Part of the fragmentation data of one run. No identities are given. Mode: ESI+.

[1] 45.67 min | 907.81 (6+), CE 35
(1979.23 22),
(1173.49 38),
(1119.51 27),
(1118.81 39),
(1076.33 25),
(1038.62 30),
(995.77 34),
(981.26 34),
(963.81 28),
(949.32 24),
(880.33 100),
(825.71 33),
(807.67 20),
(761.73 62)

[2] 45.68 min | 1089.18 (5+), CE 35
(1956.49 81),
(1953.96 35),
(1934.03 35),
(1361.05 35),
(1360.04 75),
(1308.23 100),
(1265.63 36),
(1225.73 86),
(1210.94 54),
(1193.81 40),
(1076.34 34),
(1045.42 35),
(909.08 45),
(907.34 56)

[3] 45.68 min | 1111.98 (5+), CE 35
(1417.06 60),
(1327.07 34),
(1308.03 100),
(1265.28 59),
(1263.60 30),
(1210.95 97),
(1173.24 45),
(1076.12 64),
(1020.73 34),
(964.25 69),
(945.05 27),
(909.29 26),
(885.01 24),
(818.86 43)

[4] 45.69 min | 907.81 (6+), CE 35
(1984.86 20),
(1983.54 23),
(1981.69 22),
(1972.73 57),
(1211.11 25),
(1173.79 25),
(1119.57 20),
(1118.83 33),
(1045.38 26),
(1038.55 23),
(995.72 36),
(880.40 100),
(807.57 20),
(761.73 47)

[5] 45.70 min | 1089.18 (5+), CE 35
(1982.12 30),
(1362.89 42),
(1359.94 48),
(1327.11 41),
(1308.29 84),
(1225.80 100),
(1210.76 43),
(1173.65 40),
(1119.02 51),
(1076.19 53),
(1045.16 35),
(909.12 42),
(907.83 35),
(907.00 35)

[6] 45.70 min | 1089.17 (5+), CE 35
(1996.93 56),
(1994.18 95),
(1993.04 100),
(1961.21 66),
(1363.09 46),
(1360.18 71),
(1327.04 44),
(1308.27 80),
(1265.58 55),
(1225.90 53),
(1211.08 58),
(1076.41 68),
(1045.72 56),
(907.00 45)

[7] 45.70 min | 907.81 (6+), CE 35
(1996.89 45),
(1994.16 29),
(1985.42 43),
(1928.82 34),
(1156.78 33),
(1155.72 65),
(1044.96 29),
(1043.63 31),
(1042.63 58),
(928.61 53),
(889.85 41),
(880.14 30),
(761.70 100),
(530.47 34)

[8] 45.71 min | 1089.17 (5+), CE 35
(1980.51 48),
(1977.22 31),
(1973.42 100),
(1962.61 36),
(1957.19 36),
(1360.41 49),
(1308.09 40),
(1226.30 37),
(1211.08 52),
(1173.41 34),
(1076.33 39),
(963.77 30),
(909.37 38),
(907.33 44)

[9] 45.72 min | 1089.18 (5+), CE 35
(1997.39 38),
(1991.67 63),
(1913.62 43),
(1360.13 90),
(1308.63 62),
(1307.85 53),
(1225.86 58),
(1211.18 83),
(1173.52 34),
(1118.98 44),
(1076.25 39),
(1045.38 39),
(907.29 100),
(761.87 37)

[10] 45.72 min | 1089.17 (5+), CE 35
(1996.24 49),
(1988.86 100),
(1976.44 84),
(1956.12 65),
(1359.93 94),
(1327.19 57),
(1308.15 91),
(1265.61 57),
(1225.77 81),
(1211.10 56),
(1173.22 50),
(1076.39 81),
(1045.32 65),
(907.22 62)

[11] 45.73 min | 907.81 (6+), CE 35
(1993.67 64),
(1978.82 26),
(1951.58 28),
(1173.22 32),
(1156.74 26),
(1155.77 29),
(1118.79 31),
(1045.00 26),
(1042.71 43),
(929.61 24),
(928.57 34),
(890.06 24),
(880.19 92),
(761.69 100)

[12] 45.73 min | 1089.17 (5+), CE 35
(1985.10 66),
(1975.42 34),
(1959.50 100),
(1940.10 37),
(1838.40 42),
(1360.11 66),
(1308.27 84),
(1226.36 39),
(1225.56 35),
(1211.57 52),
(1193.97 48),
(1038.63 35),
(909.22 46),
(907.24 74)

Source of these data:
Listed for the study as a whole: food metagenome, blank sample
Mass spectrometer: LTQ-FT (Thermo Fisher Scientific)
Sample: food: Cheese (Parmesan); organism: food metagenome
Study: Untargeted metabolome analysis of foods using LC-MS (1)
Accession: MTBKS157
